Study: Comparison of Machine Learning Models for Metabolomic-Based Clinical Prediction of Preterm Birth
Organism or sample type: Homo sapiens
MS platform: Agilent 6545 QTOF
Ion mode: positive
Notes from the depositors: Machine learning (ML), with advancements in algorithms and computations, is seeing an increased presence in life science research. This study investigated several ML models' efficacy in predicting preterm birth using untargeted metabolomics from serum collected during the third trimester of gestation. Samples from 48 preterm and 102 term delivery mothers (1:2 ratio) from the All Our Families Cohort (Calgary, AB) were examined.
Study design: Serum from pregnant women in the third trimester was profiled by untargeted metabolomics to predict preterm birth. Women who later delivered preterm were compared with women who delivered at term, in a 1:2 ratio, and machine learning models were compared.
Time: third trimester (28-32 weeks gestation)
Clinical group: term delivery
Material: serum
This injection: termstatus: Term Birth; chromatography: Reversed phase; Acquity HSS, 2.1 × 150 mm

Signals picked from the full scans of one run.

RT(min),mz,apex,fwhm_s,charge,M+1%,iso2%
7.95,347.040,1.2e3,2,2,31,-
7.95,158.519,1.0e3,5,2,29,-
7.95,343.200,5.0e2,7,-,-,-
7.96,238.020,3.5e3,3,2,25,-
7.96,258.534,3.2e3,3,2,34,-
7.96,302.999,1.9e3,4,1,14,-
7.96,180.963,1.6e3,4,-,-,-
7.96,129.001,1.2e3,4,-,-,-
7.96,175.024,1.2e3,4,-,-,-
7.96,162.038,9.6e2,5,-,-,-
7.96,319.989,6.1e2,3,-,-,-
7.96,236.073,5.8e2,5,-,-,-
7.96,219.047,2.0e3,4,1,17,-
7.96,459.068,9.2e2,5,-,-,-
7.96,150.513,8.5e2,4,-,-,-
7.96,180.012,7.4e2,4,-,-,-
7.97,179.013,1.6e3,4,-,-,-
7.97,469.788,1.4e3,11,2,35,-
7.97,339.177,8.5e2,5,-,-,-
7.97,302.268,7.2e2,4,-,-,-
7.97,321.166,8.9e2,4,-,-,-
7.97,480.308,5.1e2,13,-,-,-
7.98,292.188,6.5e2,3,-,-,-
7.98,325.161,5.8e2,7,-,-,-
7.98,385.220,1.6e3,3,1,22,-
7.98,367.211,1.2e3,6,-,-,-
7.99,447.775,1.2e3,12,-,-,-
7.99,212.088,9.5e2,3,-,-,-
7.99,172.169,1.9e3,4,-,-,-
7.99,379.208,1.1e3,3,-,-,-
8.00,425.260,2.1e3,11,2,40,-
8.00,436.282,5.0e2,12,-,-,-
8.02,223.166,6.6e2,3,-,-,-
8.02,294.203,5.0e2,3,-,-,-
8.02,249.145,2.4e3,11,1,18,-
8.02,251.161,5.9e2,6,-,-,-
8.03,277.140,1.5e3,5,-,-,-
8.04,385.137,9.9e2,4,-,-,-
8.04,265.104,5.0e2,3,-,-,-
8.04,221.151,3.5e3,8,1,13,-
8.04,381.234,7.7e2,10,-,-,-
8.05,247.130,2.3e3,4,-,-,-
8.05,397.182,6.2e2,5,-,-,-
8.05,520.302,5.1e2,13,-,-,-
8.05,403.749,6.1e2,10,-,-,-
8.06,223.130,1.1e3,5,-,-,-
8.06,225.148,1.0e3,3,-,-,-
8.06,739.479,6.1e2,10,-,-,-
8.06,783.505,5.4e2,10,-,-,-
8.07,498.289,5.7e2,11,2,56,-
8.07,275.184,7.9e2,3,-,-,-
8.08,261.109,1.1e3,4,-,-,-
8.09,209.153,8.0e2,4,-,-,-
8.09,505.296,5.3e2,8,-,-,-
8.09,476.276,5.2e2,15,-,-,-
8.09,101.949,1.7e3,116,-,-,-
8.11,307.187,2.7e3,4,1,18,-
8.11,358.293,1.1e3,3,-,-,-
8.12,61.007,9.9e2,76,-,-,-
8.12,385.221,7.2e2,4,-,-,-
8.12,461.270,7.0e2,9,-,-,-
8.12,403.249,9.8e2,5,-,-,-
8.12,212.088,9.1e2,4,-,-,-
8.13,417.244,9.8e2,7,-,-,-
8.13,178.122,6.2e2,5,-,-,-
8.14,425.213,1.6e3,5,1,24,-
8.14,265.104,8.1e2,4,-,-,-
8.14,96.960,7.9e2,115,-,-,-
8.14,695.453,5.6e2,11,-,-,-
8.17,273.145,5.3e2,10,-,-,-
8.18,305.208,7.6e2,5,-,-,-
8.18,305.171,6.7e2,10,-,-,-
8.19,652.399,6.6e2,10,2,83,-
8.19,257.070,5.4e2,4,-,-,-
8.19,285.065,8.0e2,4,-,-,-
8.19,183.069,5.0e2,3,-,-,-
8.20,373.218,8.1e2,5,-,-,-
8.20,432.309,7.3e2,4,-,-,-
8.20,224.095,5.6e2,3,-,-,-
8.20,244.637,5.4e2,4,-,-,-
8.20,472.301,2.0e3,3,1,27,-
8.20,302.304,1.6e3,4,-,-,-
8.20,450.320,9.7e2,3,-,-,-
8.20,265.148,5.4e2,3,-,-,-
8.21,414.299,8.8e2,4,-,-,-
8.22,586.861,9.7e2,11,-,-,-
8.22,223.167,7.0e2,11,-,-,-
8.22,347.266,5.2e2,3,-,-,-
8.22,630.385,9.4e2,11,2,71,-
8.22,607.396,6.2e2,9,-,-,-
8.23,606.382,1.5e3,6,-,-,-
8.23,183.174,6.3e2,12,-,-,-
8.23,299.146,5.4e2,4,-,-,-
8.23,219.135,1.6e3,5,-,-,-
8.23,608.373,1.3e3,10,2,60,-
8.24,586.359,1.4e3,10,-,-,-
8.24,330.245,6.9e2,3,-,-,-
8.24,269.105,5.2e2,4,-,-,-
8.25,253.140,2.4e3,4,-,-,-
8.25,213.148,1.4e3,3,-,-,-
